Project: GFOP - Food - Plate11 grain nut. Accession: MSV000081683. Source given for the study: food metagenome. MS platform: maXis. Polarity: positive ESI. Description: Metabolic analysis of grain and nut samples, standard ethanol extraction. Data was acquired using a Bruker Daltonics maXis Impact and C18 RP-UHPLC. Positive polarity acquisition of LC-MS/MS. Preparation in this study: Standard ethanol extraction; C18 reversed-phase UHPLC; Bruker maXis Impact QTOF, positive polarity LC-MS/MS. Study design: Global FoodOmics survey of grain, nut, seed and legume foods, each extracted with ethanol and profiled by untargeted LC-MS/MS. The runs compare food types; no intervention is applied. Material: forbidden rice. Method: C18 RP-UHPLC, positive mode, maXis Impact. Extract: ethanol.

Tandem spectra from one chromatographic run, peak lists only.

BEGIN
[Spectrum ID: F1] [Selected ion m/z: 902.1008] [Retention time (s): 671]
"Mass","I"
"87.0428","29"
"203.1281","37"
"475.2868","50"
"533.3201","44"
"591.3670","31"
"601.5283","26"
"707.4580","27"
"765.4882","31"
"899.6167","29"
"902.0968","999"
END

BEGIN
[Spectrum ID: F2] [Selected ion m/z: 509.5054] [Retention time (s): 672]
"Mass","I"
"253.2660","184"
"254.2499","877"
"255.2528","208"
"271.2753","254"
"281.2997","134"
"282.2790","999"
"283.2851","202"
"299.3064","123"
"310.3140","128"
"507.3277","101"
END

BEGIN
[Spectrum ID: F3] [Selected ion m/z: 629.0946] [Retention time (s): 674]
"Mass","I"
"496.3405","37"
"525.3566","43"
"629.0958","999"
END

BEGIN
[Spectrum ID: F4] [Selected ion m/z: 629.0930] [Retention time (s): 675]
"Mass","I"
"380.2477","45"
"389.2508","41"
"563.3800","41"
"629.0930","999"
END

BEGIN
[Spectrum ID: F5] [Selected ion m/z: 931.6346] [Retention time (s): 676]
"Mass","I"
"186.1256","28"
"339.1618","51"
"447.2835","28"
"575.4963","32"
"576.5026","41"
"577.5179","64"
"601.5168","54"
"621.4163","33"
"737.5123","28"
"931.6377","999"
END

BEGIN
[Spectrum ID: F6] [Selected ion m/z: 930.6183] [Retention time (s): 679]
"Mass","I"
"87.0444","51"
"339.1635","28"
"575.5056","80"
"577.5215","55"
"601.5179","80"
"602.5301","38"
"649.4091","43"
"765.5065","41"
"928.6487","38"
"930.6200","999"
END

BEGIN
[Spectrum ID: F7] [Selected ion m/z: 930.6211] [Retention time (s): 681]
"Mass","I"
"337.1663","58"
"339.1643","46"
"575.5081","72"
"576.5187","59"
"577.5213","95"
"601.5172","86"
"602.5254","76"
"707.4534","52"
"765.4929","43"
"930.6166","999"
END

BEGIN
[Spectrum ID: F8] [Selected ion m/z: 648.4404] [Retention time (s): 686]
"Mass","I"
"133.9748","26"
"409.7672","33"
"467.3061","30"
"648.4390","999"
END

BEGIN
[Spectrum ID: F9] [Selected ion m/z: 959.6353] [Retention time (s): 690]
"Mass","I"
"87.0431","31"
"157.1245","66"
"389.2459","25"
"475.2907","46"
"591.3528","25"
"649.4096","32"
"680.4700","25"
"957.1782","30"
"959.6386","999"
END

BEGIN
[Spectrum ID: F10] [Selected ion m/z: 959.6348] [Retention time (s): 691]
"Mass","I"
"87.0437","22"
"117.0905","32"
"287.1883","26"
"417.2407","29"
"475.2905","28"
"621.4156","27"
"649.4155","39"
"707.4539","27"
"959.6380","999"
END

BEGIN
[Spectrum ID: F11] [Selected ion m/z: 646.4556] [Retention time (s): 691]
"Mass","I"
"467.8068","999"
END

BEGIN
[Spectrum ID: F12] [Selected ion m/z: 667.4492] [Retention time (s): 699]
"Mass","I"
"651.7807","42"
"665.5380","61"
"667.4479","999"
END

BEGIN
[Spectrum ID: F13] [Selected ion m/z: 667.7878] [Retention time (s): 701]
"Mass","I"
"217.0884","35"
"447.2885","33"
"651.7644","34"
"664.4570","29"
"665.5511","30"
"667.7863","999"
END

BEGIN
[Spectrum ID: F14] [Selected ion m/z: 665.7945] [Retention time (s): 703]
"Mass","I"
"651.7699","999"
"652.0989","794"
"663.4724","768"
END

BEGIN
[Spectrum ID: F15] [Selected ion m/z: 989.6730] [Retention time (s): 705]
"Mass","I"
"765.4916","42"
"853.5831","52"
"989.6773","999"
END

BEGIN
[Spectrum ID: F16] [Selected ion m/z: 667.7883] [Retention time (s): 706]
"Mass","I"
"157.1042","15"
"429.2841","14"
"438.2909","18"
"447.2870","19"
"467.3100","16"
"496.3301","22"
"652.4337","17"
"667.7870","999"
END

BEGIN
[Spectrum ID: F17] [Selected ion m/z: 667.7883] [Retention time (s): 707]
"Mass","I"
"621.4198","19"
"651.7673","20"
"667.7879","999"
END

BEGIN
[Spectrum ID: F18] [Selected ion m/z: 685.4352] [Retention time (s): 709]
"Mass","I"
"685.1655","6"
"685.2896","16"
"685.4365","999"
END

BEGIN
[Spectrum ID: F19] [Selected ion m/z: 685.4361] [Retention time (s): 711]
"Mass","I"
"685.4363","999"
END

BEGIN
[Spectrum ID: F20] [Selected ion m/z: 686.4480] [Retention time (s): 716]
"Mass","I"
"671.4614","50"
"686.4506","999"
END

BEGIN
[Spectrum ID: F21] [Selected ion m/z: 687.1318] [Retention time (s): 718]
"Mass","I"
"670.7780","72"
"671.1191","41"
"685.4412","337"
"687.1317","999"
END

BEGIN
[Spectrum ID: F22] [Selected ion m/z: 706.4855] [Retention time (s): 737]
"Mass","I"
"690.1319","64"
"690.4709","54"
"706.4833","999"
END

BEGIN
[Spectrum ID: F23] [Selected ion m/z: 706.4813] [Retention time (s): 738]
"Mass","I"
"551.3408","55"
"706.4805","999"
END
